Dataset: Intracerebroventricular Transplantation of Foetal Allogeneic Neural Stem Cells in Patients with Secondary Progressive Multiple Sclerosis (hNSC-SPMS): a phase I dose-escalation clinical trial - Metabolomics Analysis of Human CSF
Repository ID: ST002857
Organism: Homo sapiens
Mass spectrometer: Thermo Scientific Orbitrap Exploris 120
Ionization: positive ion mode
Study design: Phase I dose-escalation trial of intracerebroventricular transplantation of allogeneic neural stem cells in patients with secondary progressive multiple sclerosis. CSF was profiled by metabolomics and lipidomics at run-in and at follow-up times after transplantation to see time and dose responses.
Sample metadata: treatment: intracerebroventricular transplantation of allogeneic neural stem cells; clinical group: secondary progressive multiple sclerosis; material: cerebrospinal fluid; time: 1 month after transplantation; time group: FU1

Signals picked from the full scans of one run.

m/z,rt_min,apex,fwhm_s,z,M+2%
156.966,1.71,1.5e5,39,-,-
303.884,1.71,1.5e5,6,-,-
275.889,1.71,8.1e4,6,-,-
292.376,1.71,6.9e4,6,-,-
184.961,1.71,5.4e4,33,-,-
255.376,1.71,4.4e4,4,-,-
163.940,1.71,4.3e4,8,-,-
253.216,1.72,1.6e5,60,-,-
114.972,1.72,1.4e5,51,-,-
158.154,1.72,4.8e4,66,-,-
194.118,1.72,1.5e5,1,-,-
282.910,1.72,4.0e4,5,-,-
102.128,1.73,9.2e4,33,-,-
159.965,1.73,6.9e4,43,-,-
247.167,1.74,1.3e5,1,-,-
128.071,1.74,1.3e5,67,-,-
252.073,1.75,3.3e5,1,-,-
220.118,1.75,1.8e5,2,-,-
110.522,1.75,1.6e5,2,-,-
406.097,1.75,1.1e5,1,-,-
204.967,1.75,9.5e4,35,-,-
173.078,1.75,6.9e4,1,-,-
148.958,1.75,4.8e4,2,-,-
112.520,1.75,4.3e4,4,-,-
266.884,1.75,4.3e4,8,-,-
149.956,1.75,1.7e5,8,-,-
232.154,1.76,2.0e5,1,-,-
100.112,1.76,4.6e4,9,-,-
200.072,1.76,4.5e4,1,-,-
101.108,1.76,4.2e4,29,-,-
219.107,1.76,7.2e5,1,-,-
166.086,1.76,7.3e4,4,-,-
156.042,1.76,5.2e4,15,-,-
227.983,1.76,4.5e4,7,-,-
210.112,1.76,3.9e4,1,-,-
173.128,1.77,1.8e5,1,-,-
217.105,1.77,1.7e5,1,-,-
195.123,1.77,8.2e4,1,-,-
298.097,1.77,4.0e5,1,-,-
174.113,1.77,4.5e4,3,-,-
165.983,1.77,4.0e4,5,-,-
362.156,1.77,4.0e4,1,-,-
157.084,1.78,5.3e5,2,1,27
121.966,1.78,4.7e5,3,-,-
247.129,1.78,3.4e5,1,-,-
123.964,1.78,2.7e5,3,-,-
703.757,1.78,1.8e5,1,-,-
136.112,1.78,1.3e5,2,-,-
314.092,1.78,1.1e5,1,-,-
105.954,1.78,8.2e4,3,-,-
229.155,1.78,7.0e4,1,-,-
230.186,1.78,6.0e4,1,-,-
145.979,1.78,5.7e4,3,-,-
261.131,1.78,5.9e5,1,-,-
239.149,1.78,4.9e5,1,-,-
190.979,1.78,3.3e5,43,-,-
258.218,1.78,1.9e5,2,-,-
126.091,1.78,6.4e4,1,-,-
259.014,1.78,6.0e4,2,-,-
75.100,1.78,4.3e4,10,-,-
152.107,1.79,2.1e5,1,-,-
103.956,1.79,1.4e5,4,-,-
267.195,1.79,7.7e4,59,-,-
146.060,1.79,7.0e4,1,-,-
157.988,1.79,4.7e4,6,-,-
189.980,1.79,4.5e4,7,-,-
152.995,1.79,4.2e4,4,-,-
261.144,1.79,2.5e5,1,-,-
880.436,1.79,2.1e5,1,-,-
880.603,1.79,2.0e5,1,-,-
115.964,1.79,1.2e5,52,-,-
156.102,1.79,1.1e5,2,-,-
880.937,1.79,9.8e4,2,-,-
174.128,1.79,7.3e4,64,-,-
117.960,1.79,6.6e4,48,-,-
798.918,1.79,5.2e4,1,-,-
83.060,1.79,4.8e4,3,-,-
231.120,1.79,3.9e4,1,-,-
154.990,1.80,6.1e5,6,-,-
305.157,1.80,2.5e5,1,-,-
300.202,1.80,2.3e5,1,-,-
283.175,1.80,2.0e5,1,-,-
244.154,1.80,1.9e5,1,-,-
209.165,1.80,8.4e4,1,-,-
115.076,1.80,7.5e4,2,-,-
112.520,1.80,7.5e4,2,-,-
173.081,1.80,5.0e4,5,-,-
150.058,1.80,4.5e4,1,-,-
170.469,1.80,3.9e4,5,-,-
140.068,1.80,2.4e5,6,-,-
158.096,1.80,1.7e5,1,-,-
295.129,1.80,1.3e5,1,-,-
197.128,1.80,9.8e4,1,-,-
156.991,1.80,9.4e4,47,-,-
227.125,1.80,6.3e4,1,-,-
560.132,1.80,6.2e4,7,-,-
365.194,1.80,5.8e4,14,-,-
229.137,1.80,4.7e4,2,-,-
257.147,1.80,4.6e4,4,-,-
158.986,1.80,4.4e4,8,-,-
167.107,1.80,3.9e4,7,-,-
344.228,1.80,2.8e5,1,-,-
349.183,1.80,1.6e5,1,-,-
327.201,1.80,9.9e4,1,-,-
160.097,1.80,8.1e4,2,-,-
303.999,1.80,8.1e4,1,-,-
193.095,1.80,5.1e4,1,-,-
111.039,1.80,4.0e4,4,-,-
246.170,1.81,5.2e5,1,-,-
269.126,1.81,4.0e5,1,-,-
183.099,1.81,2.9e5,1,-,-
150.128,1.81,1.1e5,1,-,-
225.110,1.81,8.4e4,3,-,-
143.107,1.81,8.2e4,1,-,-
263.139,1.81,5.8e4,1,-,-
158.118,1.81,1.8e5,1,-,-
885.576,1.82,1.2e5,3,-,-
892.580,1.82,3.1e5,1,-,-
836.981,1.82,2.0e5,1,-,-
834.668,1.82,2.0e5,1,-,-
892.514,1.82,2.0e5,1,-,-
956.120,1.82,1.3e5,1,-,-
787.630,1.82,1.3e5,1,-,-
836.668,1.82,1.0e5,1,1,-
838.920,1.82,8.5e4,1,-,-
107.020,1.82,8.1e4,3,-,-
957.262,1.82,6.8e4,1,-,-
957.764,1.83,1.5e5,1,-,-
706.292,1.83,1.2e5,2,-,-
353.649,1.83,1.1e5,1,-,-
892.914,1.83,1.0e5,1,-,-
99.014,1.83,4.6e5,55,-,-
194.117,1.83,9.6e4,1,-,-
957.620,1.83,7.2e4,2,-,-
114.092,1.84,6.6e5,1,-,-
829.823,1.84,1.7e5,1,-,-
829.949,1.84,1.2e5,1,-,-
164.143,1.84,8.4e4,1,-,-
459.257,1.84,1.9e5,2,-,-
837.919,1.84,1.2e5,2,-,-
253.141,1.84,1.2e5,3,-,-
90.007,1.84,1.1e5,5,-,-
112.519,1.84,8.4e4,2,-,-
894.778,1.84,7.1e4,1,-,-
145.050,1.84,4.4e5,8,-,-
215.125,1.84,4.1e5,1,-,-
211.130,1.84,3.8e5,1,-,-
95.061,1.84,2.9e5,4,-,-
171.138,1.84,2.5e5,2,-,-
737.620,1.84,1.7e5,1,-,-
185.128,1.84,1.5e5,1,-,-
189.149,1.84,1.5e5,1,-,-
153.949,1.84,1.1e5,6,-,-
239.175,1.84,1.1e5,2,-,-
143.034,1.84,9.3e4,9,-,-
281.248,1.84,8.5e4,17,-,-
561.128,1.84,8.3e4,2,-,-
124.039,1.84,8.1e4,8,-,-
737.843,1.84,6.9e4,2,-,-
99.014,1.85,4.9e5,1,-,-
271.227,1.85,3.8e5,16,-,-
127.039,1.85,2.5e5,9,-,-
181.072,1.85,1.1e5,12,-,-
167.963,1.85,8.0e4,7,-,-
101.060,1.85,7.9e4,2,-,-
237.221,1.85,7.1e4,10,-,-
237.157,1.85,6.9e4,1,-,-
151.950,1.85,1.5e5,6,-,-
115.076,1.85,1.4e5,1,-,-
169.085,1.85,1.1e5,1,-,-
255.156,1.85,1.1e5,3,-,-
283.188,1.85,1.0e5,3,-,-
155.070,1.85,8.3e4,6,-,-
157.988,1.85,8.0e4,8,-,-
344.215,1.85,7.1e4,8,-,-
329.160,1.86,7.0e5,16,-,-
213.142,1.86,6.6e5,2,1,-
385.220,1.86,5.1e5,1,-,-
190.979,1.86,4.4e5,7,-,-
363.238,1.86,4.1e5,1,-,-
102.034,1.86,3.8e5,10,-,-
269.172,1.86,2.7e5,1,-,-
144.066,1.86,2.0e5,13,-,-
102.055,1.86,1.6e5,11,-,-
405.239,1.86,1.5e5,14,-,-
273.097,1.86,1.3e5,13,-,-
667.177,1.86,1.2e5,12,1,-
185.080,1.86,9.0e4,2,-,-
108.015,1.86,9.0e4,8,-,-
480.157,1.86,6.8e4,9,-,-
158.081,1.86,6.1e4,9,-,-
239.237,1.86,5.9e4,12,-,-
130.050,1.86,5.5e4,12,-,-
192.976,1.86,2.5e5,7,-,-
448.291,1.86,2.0e5,5,-,-
194.975,1.86,1.8e5,7,-,-
115.964,1.86,1.8e5,7,-,-
169.086,1.86,1.2e5,6,-,-
132.102,1.86,1.0e5,12,-,-
126.055,1.86,9.6e4,10,-,-
